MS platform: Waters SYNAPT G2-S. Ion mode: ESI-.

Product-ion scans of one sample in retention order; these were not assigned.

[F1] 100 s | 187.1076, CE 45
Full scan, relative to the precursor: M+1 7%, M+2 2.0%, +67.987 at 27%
175.7672 (96); 132.0440 (70); 77.9269 (96);
61.8220 (74); 60.9372 (100)

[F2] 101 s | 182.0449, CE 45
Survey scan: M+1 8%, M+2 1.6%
76.1179 (100)

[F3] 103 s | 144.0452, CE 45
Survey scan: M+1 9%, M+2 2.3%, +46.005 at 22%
117.0512 (100)

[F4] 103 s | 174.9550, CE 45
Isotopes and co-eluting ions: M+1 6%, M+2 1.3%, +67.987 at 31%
159.0307 (60); 107.7577 (100)

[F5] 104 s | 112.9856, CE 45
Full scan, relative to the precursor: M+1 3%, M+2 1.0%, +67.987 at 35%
91.0921 (100); 72.3357 (96)

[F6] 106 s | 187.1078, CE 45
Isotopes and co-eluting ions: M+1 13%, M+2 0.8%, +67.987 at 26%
105.0315 (100)

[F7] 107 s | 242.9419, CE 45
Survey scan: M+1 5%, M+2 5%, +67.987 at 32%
207.8559 (66); 147.8909 (100); 133.0155 (50)

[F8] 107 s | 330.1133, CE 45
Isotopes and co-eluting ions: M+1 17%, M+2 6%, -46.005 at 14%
268.8285 (59); 213.0325 (25); 207.8553 (43);
163.0396 (71); 161.8967 (26); 158.9193 (22);
157.0637 (40); 156.9107 (21); 155.0024 (24);
148.9001 (54); 131.0924 (66); 130.0905 (100);
130.0841 (33); 120.9369 (31); 118.0660 (22);
112.9986 (43)

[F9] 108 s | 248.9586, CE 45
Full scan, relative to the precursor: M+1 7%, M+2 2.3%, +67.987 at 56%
160.0118 (29); 137.0226 (58); 135.0318 (100);
134.0224 (39); 108.0211 (41)

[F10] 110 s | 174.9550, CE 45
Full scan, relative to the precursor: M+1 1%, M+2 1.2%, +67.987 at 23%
162.0383 (49); 156.8585 (100); 149.0590 (51);
131.9983 (37); 68.9245 (33)

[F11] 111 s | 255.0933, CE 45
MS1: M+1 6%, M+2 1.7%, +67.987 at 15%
173.9855 (50); 150.0617 (100); 147.8890 (50);
136.9498 (57); 116.0491 (50)

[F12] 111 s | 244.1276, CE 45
207.8635 (48); 207.8534 (100); 159.0558 (70);
147.8937 (80); 118.9511 (48)

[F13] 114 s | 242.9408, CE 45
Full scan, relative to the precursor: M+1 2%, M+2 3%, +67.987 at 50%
208.8640 (92); 168.0568 (100); 164.8907 (69);
136.9370 (85)

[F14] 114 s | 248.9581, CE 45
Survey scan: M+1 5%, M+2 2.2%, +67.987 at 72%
233.9359 (91); 137.0497 (100)

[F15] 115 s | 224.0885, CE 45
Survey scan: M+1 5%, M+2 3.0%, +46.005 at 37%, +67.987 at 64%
148.8956 (71); 136.9359 (100); 50.0533 (69)

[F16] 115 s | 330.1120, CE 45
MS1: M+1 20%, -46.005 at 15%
278.8529 (24); 218.8822 (25); 179.2151 (19);
173.9283 (17); 148.9023 (28); 144.0530 (100);
135.0291 (32); 132.9077 (16); 130.0849 (58);
128.0711 (17); 65.0388 (18)

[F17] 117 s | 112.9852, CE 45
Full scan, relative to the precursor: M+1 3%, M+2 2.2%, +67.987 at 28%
100.3059 (32); 98.3871 (51); 90.8291 (47);
89.3597 (32); 81.2344 (40); 63.0783 (49);
62.1909 (38); 60.9867 (40); 60.8571 (100);
55.9691 (36); 54.6974 (42)

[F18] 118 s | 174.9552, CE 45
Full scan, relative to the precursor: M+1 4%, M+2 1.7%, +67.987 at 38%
129.5406 (49); 88.5026 (100)

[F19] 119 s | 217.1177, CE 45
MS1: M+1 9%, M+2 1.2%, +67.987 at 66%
53.7413 (100)

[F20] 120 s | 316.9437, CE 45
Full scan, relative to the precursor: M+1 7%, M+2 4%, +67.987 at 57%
252.8633 (33); 177.0533 (31); 161.8873 (50);
148.8868 (46); 117.0215 (44); 108.0221 (38);
106.9806 (100); 57.0346 (31)

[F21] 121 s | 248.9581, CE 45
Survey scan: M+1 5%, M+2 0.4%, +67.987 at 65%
207.8608 (52); 148.0375 (81); 135.9144 (61);
131.0597 (100); 74.8957 (100)

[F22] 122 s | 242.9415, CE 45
239.0325 (17); 208.1670 (12); 165.9579 (20);
165.1035 (17); 165.0004 (41); 164.9232 (100);
164.8836 (28); 164.8445 (61); 137.9375 (15);
136.9394 (25); 119.0248 (11)

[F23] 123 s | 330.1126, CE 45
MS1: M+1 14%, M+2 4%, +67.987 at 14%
268.8242 (27); 244.8451 (30); 238.8692 (27);
221.2733 (33); 193.9797 (28); 183.0488 (44);
176.9295 (100); 174.0323 (30); 158.9202 (75);
148.8980 (23); 144.8923 (28); 144.0461 (58);
130.0855 (36); 104.9373 (23); 88.0438 (33);
83.9453 (33)

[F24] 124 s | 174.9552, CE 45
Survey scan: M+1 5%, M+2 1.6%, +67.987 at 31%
154.5031 (80); 146.5518 (43); 137.3604 (43);
95.2574 (80); 91.6123 (71); 78.6111 (100);
76.9844 (49); 56.1589 (54); 51.4802 (45)

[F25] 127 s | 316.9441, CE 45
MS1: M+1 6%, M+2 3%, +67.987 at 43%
286.8384 (62); 252.8615 (50); 219.0054 (62);
214.8777 (71); 210.8775 (59); 208.8634 (68);
196.9044 (100); 193.1946 (100); 190.1078 (56);
176.9280 (79); 152.9181 (56); 147.8907 (85);
136.9226 (62); 132.0414 (47); 130.0955 (68);
120.9200 (50); 114.9709 (56); 107.0616 (74)

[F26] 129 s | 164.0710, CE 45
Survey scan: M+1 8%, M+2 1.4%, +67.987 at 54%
142.9447 (96); 137.1320 (91); 125.0750 (70);
65.9203 (65); 64.9756 (100); 60.0820 (65)

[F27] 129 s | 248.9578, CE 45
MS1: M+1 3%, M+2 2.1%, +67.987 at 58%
158.8926 (100); 147.9613 (95); 131.0610 (84);
111.0053 (84)

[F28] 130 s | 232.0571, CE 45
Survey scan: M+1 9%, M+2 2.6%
218.6109 (100); 196.9044 (61); 158.0216 (46);
121.2255 (36); 92.0249 (67)

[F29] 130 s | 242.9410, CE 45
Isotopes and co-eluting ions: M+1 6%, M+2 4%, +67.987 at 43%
149.8913 (62); 132.0451 (100)

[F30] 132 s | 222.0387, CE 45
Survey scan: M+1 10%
190.0401 (22); 190.0224 (23); 149.1750 (100);
136.8588 (25); 131.0373 (26); 105.0516 (27);
104.0502 (34); 69.8834 (30)

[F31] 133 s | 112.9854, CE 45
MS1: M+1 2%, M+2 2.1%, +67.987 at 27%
80.8717 (71); 64.1245 (100)

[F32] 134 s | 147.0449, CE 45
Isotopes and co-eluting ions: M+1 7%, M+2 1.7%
109.3635 (100)

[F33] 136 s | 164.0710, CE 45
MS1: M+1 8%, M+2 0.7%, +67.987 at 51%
146.9290 (77); 141.8945 (100); 135.8347 (43);
120.0610 (97); 115.0931 (43); 72.9551 (46)

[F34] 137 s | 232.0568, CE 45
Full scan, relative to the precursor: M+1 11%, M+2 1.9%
178.9013 (96); 173.0741 (100); 136.9365 (62);
120.9345 (75); 88.9783 (75)

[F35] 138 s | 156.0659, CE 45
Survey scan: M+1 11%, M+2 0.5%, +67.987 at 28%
65.4081 (100)

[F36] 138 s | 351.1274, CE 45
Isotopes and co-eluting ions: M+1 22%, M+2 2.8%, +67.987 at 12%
248.8390 (36); 221.1166 (60); 217.9617 (35);
185.0153 (76); 180.0880 (38); 167.0356 (33);
148.9001 (33); 148.0471 (29); 147.0436 (73);
138.0185 (67); 135.0452 (29); 130.0281 (47);
116.0760 (100); 112.0784 (36); 108.0196 (45);
107.0600 (45); 105.0626 (42); 79.9574 (31)

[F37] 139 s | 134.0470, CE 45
134.0473 (100); 108.0190 (91)

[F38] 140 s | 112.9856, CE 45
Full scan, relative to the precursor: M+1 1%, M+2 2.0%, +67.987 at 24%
87.0660 (33); 70.0959 (100); 64.0418 (80);
60.0106 (39); 55.0258 (41)

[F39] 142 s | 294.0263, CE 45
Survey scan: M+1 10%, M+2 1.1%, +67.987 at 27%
275.8816 (47); 229.0234 (53); 219.0777 (28);
196.9044 (34); 160.0301 (47); 144.0440 (26);
96.9611 (51); 91.0385 (100)

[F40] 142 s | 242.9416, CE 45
208.8693 (33); 137.9327 (44); 136.9362 (36);
125.0248 (100); 122.0248 (58); 118.9673 (38);
50.0638 (40)

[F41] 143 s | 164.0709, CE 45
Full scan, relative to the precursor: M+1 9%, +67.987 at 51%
158.3415 (24); 137.8205 (19); 137.0533 (44);
118.7994 (27); 111.4465 (32); 110.3281 (31);
107.7013 (19); 90.6930 (100); 84.8328 (33);
84.5649 (28); 78.7652 (28); 76.0845 (19);
66.6551 (23); 61.6733 (30)

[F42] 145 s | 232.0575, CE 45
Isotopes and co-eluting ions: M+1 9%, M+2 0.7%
174.9826 (100); 156.8940 (100); 147.8893 (75);
137.9365 (90)

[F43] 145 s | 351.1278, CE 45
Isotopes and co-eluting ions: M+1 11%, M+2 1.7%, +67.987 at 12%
268.8282 (42); 245.9292 (100); 226.0350 (42);
215.0019 (56); 199.8982 (58); 183.0031 (72);
175.1890 (42); 175.0288 (64); 171.9674 (47);
158.8977 (47); 149.0140 (42); 147.0467 (67);
144.0546 (50); 138.9414 (53); 136.0714 (47);
125.0096 (50); 121.0288 (64); 103.0569 (61)

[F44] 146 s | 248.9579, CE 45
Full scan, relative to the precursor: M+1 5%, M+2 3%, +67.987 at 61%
151.0555 (64); 145.0393 (32); 143.0501 (45);
132.0451 (100)

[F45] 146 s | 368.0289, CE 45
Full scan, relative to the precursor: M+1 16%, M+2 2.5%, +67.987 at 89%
274.8801 (61); 215.0790 (22); 209.8632 (24);
198.0800 (20); 196.9066 (28); 191.0859 (36);
190.8745 (21); 177.9775 (28); 176.0700 (26);
174.8976 (26); 164.0656 (36); 161.0447 (28);
157.0189 (41); 147.0441 (100); 132.0302 (21);
120.9524 (41); 116.9482 (25); 76.9488 (26)

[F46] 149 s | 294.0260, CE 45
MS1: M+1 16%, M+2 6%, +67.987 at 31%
258.8699 (53); 203.0328 (53); 165.0760 (42);
164.9892 (39); 159.0347 (56); 147.8904 (100);
130.0432 (64); 121.0524 (81); 119.0464 (44)

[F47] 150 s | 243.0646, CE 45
213.0544 (100); 208.8652 (48); 207.8585 (42);
167.0526 (85); 166.8627 (45); 166.0415 (52);
136.9358 (45); 93.0345 (51)

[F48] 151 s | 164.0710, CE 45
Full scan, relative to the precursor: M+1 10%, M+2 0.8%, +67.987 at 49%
153.0557 (61); 133.8828 (61); 126.0802 (100);
119.0809 (57); 98.9106 (71); 95.0838 (77);
91.1071 (65); 73.1048 (81); 71.0494 (48);
54.9182 (48); 52.0606 (61)

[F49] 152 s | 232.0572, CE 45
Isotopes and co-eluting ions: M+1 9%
196.9061 (82); 146.0744 (100); 136.9341 (100);
52.5295 (82)

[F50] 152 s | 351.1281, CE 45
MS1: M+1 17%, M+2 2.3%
301.2036 (19); 239.0677 (31); 226.0632 (37);
225.8678 (18); 191.9751 (100); 175.0489 (86);
173.0700 (19); 164.0682 (22); 160.0360 (21);
147.0442 (92); 144.0454 (22); 141.0960 (21);
125.0087 (19); 117.0467 (19); 110.0629 (21);
106.0264 (33); 103.9299 (21); 103.0570 (47)

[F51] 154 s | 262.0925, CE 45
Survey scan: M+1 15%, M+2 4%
209.8553 (44); 208.8699 (26); 202.0354 (47);
201.0252 (100); 198.8786 (35); 198.0407 (28);
190.9771 (26); 186.8999 (66); 154.9476 (44);
148.0371 (81); 147.8926 (32); 143.0265 (29);
133.0192 (59); 130.0544 (50); 121.0259 (26);
117.0334 (37); 109.0415 (26); 91.0303 (60)

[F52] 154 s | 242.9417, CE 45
225.8687 (100); 196.0511 (62); 136.9347 (58)

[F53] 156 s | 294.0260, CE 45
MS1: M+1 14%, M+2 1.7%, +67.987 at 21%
210.8984 (57); 198.8958 (57); 197.9053 (54);
175.0657 (100); 161.0219 (53); 131.0358 (61)

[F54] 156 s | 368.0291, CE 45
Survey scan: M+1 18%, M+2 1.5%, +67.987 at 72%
316.8326 (100); 226.8630 (18); 173.0503 (18);
168.8612 (15); 164.0708 (29); 162.0536 (15);
151.0394 (21); 148.0172 (16); 147.0448 (81);
145.8921 (25); 144.0427 (31); 136.0366 (14);
132.9814 (24); 132.0449 (20); 131.0536 (14);
118.0298 (15); 106.0399 (20); 103.0514 (22)

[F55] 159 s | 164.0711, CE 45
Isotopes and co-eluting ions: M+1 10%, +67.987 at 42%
156.8896 (39); 154.9731 (45); 138.8669 (55);
121.9199 (55); 113.9352 (100); 111.0478 (95);
75.9238 (32); 53.0417 (54)

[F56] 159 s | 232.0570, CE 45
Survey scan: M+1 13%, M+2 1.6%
178.9090 (70); 178.9012 (83); 156.8956 (100);
100.9979 (69)

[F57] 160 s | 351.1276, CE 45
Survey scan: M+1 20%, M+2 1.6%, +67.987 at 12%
268.8271 (78); 257.8730 (70); 229.0489 (65);
218.0519 (100); 178.0502 (91); 162.0525 (87);
136.0360 (70); 132.0343 (87); 130.9913 (96);
112.0496 (87); 107.0503 (70); 98.9539 (100);
86.9769 (83)

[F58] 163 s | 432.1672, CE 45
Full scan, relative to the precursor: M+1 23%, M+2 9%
389.7409 (46); 295.8015 (34); 225.8666 (100);
205.8630 (34); 201.0588 (40); 161.9105 (39);
161.0243 (53); 149.0255 (32); 142.1702 (44);
133.0772 (62); 133.0268 (42); 133.0088 (49);
120.0328 (33); 112.9804 (46); 99.0084 (32);
91.0170 (37); 78.9218 (30); 60.9117 (41)

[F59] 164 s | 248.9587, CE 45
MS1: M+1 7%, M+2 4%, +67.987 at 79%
147.0307 (82); 132.9275 (100); 115.0543 (82);
92.0271 (94); 56.0297 (86)

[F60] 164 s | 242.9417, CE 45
148.8878 (67); 147.8935 (67); 125.9936 (78);
119.6782 (100)

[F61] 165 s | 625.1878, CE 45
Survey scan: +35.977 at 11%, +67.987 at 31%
342.8017 (76); 337.9069 (48); 324.6642 (47);
271.0728 (65); 246.0802 (47); 240.0849 (69);
240.0203 (47); 237.0103 (65); 229.9808 (50);
224.9952 (50); 218.9552 (100); 217.0331 (58);
184.0752 (47); 165.0636 (53); 143.0364 (92);
138.0185 (56); 118.0407 (61); 92.0543 (47)

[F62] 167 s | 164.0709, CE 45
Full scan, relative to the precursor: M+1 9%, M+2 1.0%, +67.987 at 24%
158.7099 (67); 137.4503 (49); 118.4310 (79);
107.1653 (44); 102.3822 (90); 96.4681 (44);
90.5440 (54); 84.5637 (43); 77.4526 (49);
62.9519 (66); 62.3700 (100); 59.4419 (44);
59.2415 (44); 57.9656 (61); 54.8156 (54);
54.1128 (44); 51.5201 (44); 50.1628 (46)

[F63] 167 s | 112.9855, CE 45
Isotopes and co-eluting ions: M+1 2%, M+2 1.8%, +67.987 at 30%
70.0254 (100)

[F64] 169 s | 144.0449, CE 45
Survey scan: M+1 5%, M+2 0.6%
117.0545 (100); 116.0516 (93)

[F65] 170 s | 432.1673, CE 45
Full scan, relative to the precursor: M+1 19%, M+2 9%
388.9989 (18); 275.9384 (17); 236.0709 (22);
207.8568 (25); 153.0667 (18); 150.0309 (17);
149.1911 (24); 144.0449 (21); 142.1311 (17);
135.0441 (29); 127.0890 (19); 122.0231 (18);
121.0302 (37); 118.0115 (18); 116.0757 (21);
116.0179 (100); 98.0059 (18); 74.0073 (64)

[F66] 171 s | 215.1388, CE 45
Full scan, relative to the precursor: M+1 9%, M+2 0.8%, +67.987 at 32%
131.4705 (48); 79.6118 (27); 71.3183 (35);
63.4635 (100)

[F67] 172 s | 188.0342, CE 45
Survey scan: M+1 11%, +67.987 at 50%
101.2893 (100)

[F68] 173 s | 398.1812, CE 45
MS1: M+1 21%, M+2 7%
274.8793 (78); 212.0646 (40); 181.8796 (54);
171.9706 (46); 170.9971 (35); 170.0483 (49);
148.9001 (81); 138.0545 (54); 136.0568 (43);
134.0476 (100); 123.0078 (76); 121.0307 (57);
121.0115 (62); 118.9364 (76); 113.0357 (40);
112.0390 (35); 109.0414 (46); 84.0439 (56)

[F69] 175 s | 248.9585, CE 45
195.1611 (30); 152.0347 (100); 135.0311 (100);
133.0271 (41); 108.0214 (48); 108.0165 (36);
92.0249 (35)

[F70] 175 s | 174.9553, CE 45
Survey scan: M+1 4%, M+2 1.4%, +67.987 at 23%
170.7977 (79); 135.9290 (100)

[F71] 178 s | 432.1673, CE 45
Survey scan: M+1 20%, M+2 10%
404.9160 (17); 277.9376 (13); 228.1686 (18);
213.1726 (16); 201.1712 (19); 176.0395 (20);
170.0160 (13); 166.8657 (20); 149.0254 (15);
137.0253 (17); 135.9691 (19); 123.0448 (37);
122.0356 (13); 116.0180 (100); 116.0143 (41);
88.0424 (13); 74.0067 (59); 59.0155 (18)

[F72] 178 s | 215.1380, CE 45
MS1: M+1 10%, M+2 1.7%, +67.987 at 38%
156.0769 (36); 65.2493 (100); 58.8656 (71)

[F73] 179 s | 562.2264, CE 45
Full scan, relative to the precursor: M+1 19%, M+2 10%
316.8102 (13); 267.0292 (11); 239.1476 (17);
228.1725 (11); 227.0956 (17); 223.0517 (11);
207.0487 (18); 206.0456 (15); 202.8918 (15);
178.9319 (38); 173.0517 (14); 160.9203 (12);
154.9735 (12); 147.0298 (20); 131.0577 (14);
130.0431 (11); 129.0556 (100); 103.0534 (12)

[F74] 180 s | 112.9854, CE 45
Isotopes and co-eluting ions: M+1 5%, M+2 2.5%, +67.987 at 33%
109.6617 (100); 74.6207 (82)
